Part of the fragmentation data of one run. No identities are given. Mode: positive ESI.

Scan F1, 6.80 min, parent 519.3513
177.0885 100
193.1201 7
207.0992 82
223.1307 19
253.1410 38
283.1512 18
295.1887 6
299.0623 5
325.1998 17
329.1942 11
371.2420 19

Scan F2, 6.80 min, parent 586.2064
135.0806 15
173.0964 27
227.0836 100
333.9333 7
359.1414 9
365.1243 6
383.1328 9

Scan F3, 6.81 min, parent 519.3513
177.0886 100
193.1206 4
207.0991 74
223.1306 16
253.1410 42
283.1516 17
295.1876 5
299.0623 9
325.1984 16
329.1938 13
333.9444 8
371.2411 20
371.2839 3
421.3261 3

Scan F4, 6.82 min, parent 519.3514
177.0885 100
193.1200 5
207.0991 82
223.1299 20
253.1409 42
283.1512 18
295.1877 9
299.0597 5
325.1985 17
329.1932 11
333.9184 6
333.9617 6
371.2407 17

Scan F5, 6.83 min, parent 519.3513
82.9275 3
177.0885 100
193.1200 7
207.0991 81
223.1302 20
253.1408 38
283.1518 16
295.1885 8
299.0612 5
325.1976 16
329.1946 17
333.9276 8
371.2397 17
421.2860 3

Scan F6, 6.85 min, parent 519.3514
177.0885 100
193.1199 6
207.0991 87
223.1300 23
253.1411 43
253.1669 4
271.1795 3
283.1511 15
295.1880 6
299.0607 6
325.1979 19
329.1936 14
333.9277 5
333.9680 4
371.2404 21

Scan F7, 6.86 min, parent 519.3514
177.0886 100
193.1201 7
207.0992 89
223.1308 20
253.1411 42
271.1431 3
283.1510 17
295.1877 9
299.0616 6
325.1990 23
329.1941 14
333.8842 8
371.2408 19
421.2223 3

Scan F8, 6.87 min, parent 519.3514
177.0885 100
193.1195 6
207.0992 97
223.1303 23
253.1407 44
283.1520 21
295.1884 8
299.0625 8
325.1989 21
329.1941 13
333.9339 7
371.2397 19
421.3090 4

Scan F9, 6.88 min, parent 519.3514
177.0885 100
193.1201 5
207.0991 92
223.1304 16
253.1410 41
283.1514 19
295.1875 8
299.0616 5
325.1984 19
329.1932 9
333.9394 8
371.2410 20

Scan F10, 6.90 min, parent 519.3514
177.0886 100
193.1191 6
207.0992 83
223.1305 20
253.1408 43
283.1520 19
295.1878 9
299.0614 5
325.1982 18
329.1938 13
333.9220 5
333.9639 4
371.2411 21

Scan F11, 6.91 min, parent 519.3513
177.0885 100
193.1191 5
207.0990 81
223.1305 22
253.1408 42
283.1514 12
295.1878 8
299.0619 5
325.1979 18
329.1939 10
333.9139 3
333.9570 7
359.0278 3
371.2401 18

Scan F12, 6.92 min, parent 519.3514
177.0885 100
193.1201 6
207.0991 89
223.1299 17
253.1409 40
283.1509 18
295.1875 7
299.0639 6
325.1989 22
329.1936 11
333.9077 4
333.9503 8
371.2400 20

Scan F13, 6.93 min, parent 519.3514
167.0556 3
177.0885 100
193.1202 7
207.0992 90
223.1302 18
253.1408 45
271.1792 4
283.1513 20
295.1871 9
299.0623 5
325.1982 17
329.1929 12
333.9286 7
343.2128 3
371.2405 18

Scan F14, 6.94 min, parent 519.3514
177.0885 100
193.1199 6
207.0992 78
223.1306 19
253.1408 42
283.1519 15
295.1877 10
299.0613 5
325.1991 18
329.1931 9
333.9334 8
371.2384 12
421.3008 4

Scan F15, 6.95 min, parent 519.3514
82.9246 3
177.0885 100
193.1193 7
207.0991 80
223.1302 19
253.1409 36
283.1521 19
295.1876 9
299.0614 7
325.1983 21
329.1915 12
333.9342 9
371.2400 20
421.3065 3

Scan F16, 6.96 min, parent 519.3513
177.0885 100
193.1198 5
207.0992 88
223.1303 23
253.1409 46
271.1779 5
283.1516 19
295.1885 11
299.0627 5
325.1987 24
329.1933 6
333.9281 6
333.9672 5
371.2401 16
421.2747 4

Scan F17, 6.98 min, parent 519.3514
70.0271 3
167.0556 5
177.0883 100
207.0992 92
223.1299 20
251.9873 3
253.1407 37
271.1583 4
283.1518 21
295.1859 6
299.0627 9
325.1993 21
329.1914 8
333.9235 15
371.2406 22
421.3036 7

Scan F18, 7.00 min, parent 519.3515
177.0884 100
193.1212 4
207.0991 81
223.1296 26
253.1410 43
283.1505 17
295.1896 6
299.0609 11
299.1855 4
325.1970 18
329.1925 8
333.9150 8
333.9580 12
371.2403 25
381.8646 4
481.5219 4

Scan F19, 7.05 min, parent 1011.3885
82.9203 4
131.1057 4
135.0804 6
176.8871 4
265.1793 5
271.2005 4
303.0498 100
333.9293 6
333.9728 10
421.3012 6
523.2700 8
541.2810 11
746.2399 7
746.3556 8
808.0015 4

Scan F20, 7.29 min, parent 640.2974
131.1068 5
135.0807 37
173.0965 17
247.0456 15
265.1801 81
265.2083 5
271.1225 3
333.8685 4
333.9036 7
363.1071 5
381.1183 100
399.1279 19
550.7629 3
557.7364 3

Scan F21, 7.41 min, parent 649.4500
59.0500 4
131.1067 5
177.0885 88
193.1199 26
207.0990 48
223.1304 100
253.1409 64
269.1721 7
283.1523 5
299.1826 10

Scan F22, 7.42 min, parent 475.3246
171.0142 8
177.0885 100
193.1210 4
207.0991 66
223.1314 7
253.1408 23
283.1512 10
295.1877 12
325.1982 17
329.1937 8
367.2454 3
371.2406 13

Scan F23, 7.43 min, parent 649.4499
59.0500 4
131.1069 5
177.0885 92
193.1198 38
207.0991 56
223.1303 100
253.1408 68
269.1722 10
283.1514 5
299.1831 9
369.2255 4

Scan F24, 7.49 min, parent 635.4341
59.0500 4
131.1071 7
163.0728 22
177.0885 100
179.1042 30
193.1200 32
207.0990 43
209.1149 9
223.1304 85
239.1253 21
251.1253 4
253.1408 38
255.1562 6
269.1372 4
269.1710 5
285.1664 5
293.1714 4
325.1988 4
369.2228 3

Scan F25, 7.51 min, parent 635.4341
59.0501 4
131.1069 4
163.0729 21
177.0885 100
179.1042 28
193.1199 32
207.0991 42
209.1145 8
223.1304 89
239.1253 19
251.1256 3
253.1409 37
255.1569 6
269.1380 4
269.1688 3
285.1665 5
297.1667 4
325.1990 6
339.2151 3
369.2249 4

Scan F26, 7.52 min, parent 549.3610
59.0500 3
131.1070 5
163.0729 34
177.0885 97
179.1042 12
193.1199 11
207.0992 100
209.1148 10
223.1304 50
239.1252 26
251.1253 3
253.1409 76
255.1552 3
269.1360 16
283.1515 16
315.1779 13
325.1992 4
369.2252 7

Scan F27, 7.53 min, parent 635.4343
59.0500 4
131.1069 6
163.0729 22
177.0886 100
179.1042 31
193.1199 34
207.0992 44
209.1149 9
223.1305 81
239.1253 18
251.1257 4
253.1411 34
255.1566 5
269.1713 3
285.1678 4
293.1723 3
325.1992 4
369.2245 5

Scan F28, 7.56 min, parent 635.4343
59.0500 4
131.1072 4
163.0728 22
177.0885 100
179.1041 28
193.1199 29
207.0993 46
209.1146 9
223.1304 82
239.1254 16
251.1255 5
253.1409 33
255.1565 4
285.1665 3
325.1987 5
339.2139 3
369.2259 6

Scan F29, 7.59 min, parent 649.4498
59.0500 4
131.1067 4
135.0808 21
173.0962 21
177.0885 100
193.1198 41
207.0991 56
223.1304 97
247.0451 18
253.1409 57
269.1727 6
299.1840 6
309.2057 7
369.2256 7
381.1182 76

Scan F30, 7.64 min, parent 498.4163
137.0083 3
153.0035 18
155.0192 20
171.0141 100
194.0305 5
221.1027 7
223.1181 15
239.1131 36
391.3061 21
407.3008 4
475.4001 34

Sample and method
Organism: Hibiscus sabdariffa
Instrument: Orbitrap Fusion
Run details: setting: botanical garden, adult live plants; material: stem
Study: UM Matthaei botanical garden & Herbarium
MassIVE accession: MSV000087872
